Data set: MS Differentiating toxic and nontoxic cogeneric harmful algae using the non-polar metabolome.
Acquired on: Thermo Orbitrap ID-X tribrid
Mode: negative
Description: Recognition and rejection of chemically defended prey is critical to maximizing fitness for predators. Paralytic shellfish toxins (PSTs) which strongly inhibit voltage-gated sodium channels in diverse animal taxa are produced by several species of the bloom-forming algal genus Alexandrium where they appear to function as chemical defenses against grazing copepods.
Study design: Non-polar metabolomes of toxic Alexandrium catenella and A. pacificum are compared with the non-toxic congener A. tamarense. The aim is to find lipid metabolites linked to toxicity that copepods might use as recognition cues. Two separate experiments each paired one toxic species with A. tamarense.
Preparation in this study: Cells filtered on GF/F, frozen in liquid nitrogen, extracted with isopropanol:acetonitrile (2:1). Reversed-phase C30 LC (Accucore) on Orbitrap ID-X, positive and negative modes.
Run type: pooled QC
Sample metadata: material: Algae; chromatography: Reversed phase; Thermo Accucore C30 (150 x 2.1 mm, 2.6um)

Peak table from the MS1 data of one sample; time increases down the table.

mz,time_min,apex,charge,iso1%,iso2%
780.473,2.82,2.5e5,-,-,-
683.474,2.82,2.5e5,1,60,-
850.548,2.82,1.9e5,-,-,-
733.490,2.82,1.7e5,-,-,-
854.528,2.82,1.6e5,-,-,-
805.525,2.82,1.6e5,-,-,-
734.483,2.82,1.5e5,-,-,-
566.523,2.82,1.3e5,-,-,-
721.469,2.83,6.9e5,-,-,-
523.474,2.83,6.8e5,-,-,-
637.432,2.83,4.6e5,1,34,-
961.606,2.83,4.3e5,1,68,-
715.418,2.83,4.0e5,1,65,-
967.666,2.83,3.3e5,1,55,-
789.181,2.83,3.3e5,-,-,-
541.412,2.83,3.0e5,1,30,-
881.575,2.83,2.3e5,1,50,-
847.522,2.83,2.3e5,1,66,-
825.471,2.83,2.1e5,-,-,-
744.454,2.83,2.0e5,-,-,-
565.520,2.83,1.9e5,-,-,-
482.430,2.83,1.7e5,-,-,-
561.416,2.83,1.6e5,-,-,-
649.468,2.83,1.5e5,-,-,-
591.499,2.83,1.4e5,-,-,-
595.530,2.83,1.3e5,-,-,-
707.547,2.83,1.2e5,-,-,-
667.421,2.83,1.2e5,-,-,-
611.525,2.83,1.2e5,-,-,-
451.416,2.83,1.1e5,-,-,-
1771.036,2.84,3.6e5,-,-,-
668.511,2.84,2.8e5,-,-,-
634.469,2.84,1.7e5,-,-,-
533.459,2.84,1.6e5,-,-,-
931.689,2.85,4.3e5,1,45,-
728.458,2.85,2.2e5,-,-,-
459.327,2.85,1.5e5,-,-,-
768.465,2.86,2.1e5,-,-,-
173.435,2.87,3.9e5,-,-,-
765.486,2.87,3.7e5,-,-,-
788.486,2.87,3.5e5,-,-,-
869.490,2.87,1.5e5,-,-,-
1071.552,2.88,7.2e5,-,-,-
1916.125,2.88,5.7e5,1,113,64
1726.041,2.88,5.5e5,1,132,49
727.454,2.88,3.8e5,-,-,-
925.463,2.88,2.0e5,-,-,-
691.552,2.88,1.6e5,-,-,-
505.333,2.88,1.3e5,-,-,-
1850.664,2.88,1.3e5,-,-,-
655.390,2.88,1.1e5,-,-,-
957.559,2.88,7.2e5,1,49,16
830.470,2.88,7.0e5,1,37,-
839.564,2.88,6.8e5,1,54,22
911.499,2.88,6.8e5,1,65,-
911.586,2.88,3.2e5,1,47,-
768.477,2.88,2.8e5,-,-,-
1117.542,2.88,2.7e5,1,76,-
783.506,2.88,2.5e5,-,-,-
589.447,2.88,2.3e5,-,-,-
957.542,2.88,2.3e5,1,71,-
762.516,2.88,1.8e5,-,-,-
767.463,2.88,1.2e5,-,-,-
841.474,2.88,1.1e5,-,-,-
425.364,2.89,6.2e5,-,-,-
761.488,2.89,4.5e5,-,-,-
173.436,2.89,4.2e5,-,-,-
767.474,2.89,3.4e5,-,-,-
861.483,2.89,3.1e5,1,63,-
563.431,2.89,2.8e5,-,-,-
868.485,2.89,1.9e5,-,-,-
820.123,2.89,1.8e5,-,-,-
240.060,2.89,1.6e5,-,-,-
806.917,2.89,1.6e5,-,-,-
638.545,2.89,1.5e5,-,-,-
653.500,2.89,1.4e5,-,-,-
241.057,2.89,1.4e5,-,-,-
539.469,2.90,7.7e5,1,34,-
747.484,2.90,6.1e5,-,-,-
682.490,2.90,5.8e5,1,64,-
723.484,2.90,5.7e5,-,-,-
680.511,2.90,4.3e5,1,48,-
223.029,2.90,4.0e5,-,-,-
521.459,2.90,3.8e5,1,45,-
580.339,2.90,3.2e5,-,-,-
724.501,2.90,2.5e5,-,-,-
507.443,2.90,1.8e5,-,-,-
679.552,2.90,1.7e5,-,-,-
719.452,2.90,1.6e5,-,-,-
509.422,2.90,1.5e5,-,-,-
581.478,2.90,1.2e5,-,-,-
695.583,2.90,1.1e5,-,-,-
165.041,2.91,4.6e5,-,-,-
595.494,2.91,4.3e5,-,-,-
663.448,2.91,3.9e5,-,-,-
703.456,2.91,2.8e5,1,38,-
387.097,2.91,2.1e5,-,-,-
683.474,2.91,1.3e5,-,-,-
751.609,2.91,1.3e5,-,-,-
605.515,2.91,1.1e5,-,-,-
1027.564,2.92,5.6e5,-,-,-
637.385,2.92,4.8e5,-,-,-
1072.555,2.92,4.4e5,1,43,-
637.541,2.92,3.0e5,-,-,-
950.600,2.92,2.3e5,1,75,-
651.520,2.92,2.1e5,-,-,-
637.505,2.92,1.5e5,-,-,-
709.599,2.92,1.5e5,-,-,-
789.537,2.92,1.4e5,-,-,-
623.489,2.92,1.4e5,-,-,-
917.552,2.92,1.3e5,-,-,-
625.385,2.93,7.8e5,1,36,-
787.467,2.93,4.1e5,1,44,-
724.488,2.93,3.1e5,-,-,-
487.395,2.93,2.0e5,-,-,-
1365.976,2.93,2.0e5,1,38,-
566.487,2.93,2.0e5,-,-,-
563.504,2.93,1.9e5,-,-,-
669.437,2.93,1.7e5,-,-,-
495.406,2.93,1.4e5,-,-,-
610.513,2.93,1.3e5,-,-,-
667.479,2.93,1.2e5,-,-,-
898.626,2.94,6.6e5,1,50,17
711.423,2.94,5.4e5,1,46,-
655.413,2.94,1.5e5,-,-,-
772.491,2.94,1.5e5,-,-,-
770.542,2.94,1.3e5,-,-,-
811.488,2.94,1.1e5,-,-,-
823.569,2.95,6.0e5,1,49,16
778.457,2.95,2.9e5,-,-,-
867.559,2.95,2.8e5,1,63,-
1047.552,2.95,1.7e5,1,65,-
689.500,2.95,1.4e5,1,68,-
781.752,2.95,1.4e5,-,-,-
887.499,2.95,1.2e5,-,-,-
616.461,2.95,1.2e5,-,-,-
560.398,2.95,1.2e5,-,-,-
881.575,2.95,1.1e5,-,-,-
664.479,2.96,3.9e5,1,38,-
462.359,2.96,3.3e5,1,34,-
1002.689,2.96,2.2e5,1,62,-
895.590,2.96,1.8e5,-,-,-
403.346,2.96,1.8e5,-,-,-
481.363,2.96,1.4e5,-,-,-
596.497,2.96,1.4e5,-,-,-
654.450,2.96,1.3e5,-,-,-
547.474,2.96,1.3e5,-,-,-
741.433,2.96,1.2e5,-,-,-
525.417,2.96,1.2e5,-,-,-
806.564,2.97,6.3e5,1,40,-
705.429,2.97,3.0e5,1,44,34
565.447,2.97,2.5e5,-,-,-
467.448,2.97,2.4e5,-,-,-
691.479,2.97,2.2e5,-,-,-
623.452,2.97,2.1e5,-,-,-
527.353,2.97,2.0e5,-,-,-
764.532,2.97,1.6e5,-,-,-
409.369,2.97,1.4e5,-,-,-
732.467,2.97,1.3e5,1,55,-
403.306,2.97,1.2e5,-,-,-
308.998,2.97,1.2e5,-,-,-
437.023,2.97,1.1e5,-,-,-
553.483,2.98,7.6e5,-,-,-
769.465,2.98,6.5e5,1,17,-
1255.671,2.98,4.6e5,1,72,24
827.496,2.98,3.8e5,1,45,-
426.367,2.98,2.4e5,-,-,-
903.473,2.98,2.0e5,1,55,-
727.418,2.98,1.7e5,-,-,-
707.583,2.98,1.7e5,-,-,-
667.396,2.98,1.5e5,-,-,-
867.493,2.98,1.4e5,-,-,-
537.490,2.99,7.7e5,1,34,-
665.417,2.99,6.2e5,1,45,-
814.548,2.99,3.4e5,1,59,-
926.601,2.99,1.3e5,-,-,-
696.506,3.00,5.4e5,1,56,-
579.499,3.00,4.4e5,1,45,-
668.511,3.00,3.9e5,1,51,-
1609.992,3.00,2.6e5,-,-,-
553.449,3.00,1.5e5,-,-,-
651.484,3.00,1.4e5,1,56,-
1587.987,3.00,1.2e5,-,-,-
465.396,3.00,5.5e5,1,41,-
695.510,3.00,4.9e5,1,44,61
618.458,3.00,3.7e5,1,37,-
554.487,3.00,2.6e5,-,-,-
856.485,3.00,2.6e5,1,57,-
1824.077,3.00,2.2e5,1,92,56
794.494,3.00,1.9e5,-,-,-
792.505,3.00,1.7e5,-,-,-
301.217,3.00,1.2e5,-,-,-
1631.981,3.01,7.8e5,1,69,-
1732.013,3.01,7.0e5,1,122,69
860.590,3.01,5.0e5,-,-,-
567.499,3.01,4.8e5,-,-,-
741.495,3.01,4.2e5,1,62,-
940.513,3.01,3.8e5,1,48,-
173.435,3.01,2.8e5,-,-,-
835.501,3.01,2.7e5,1,51,-
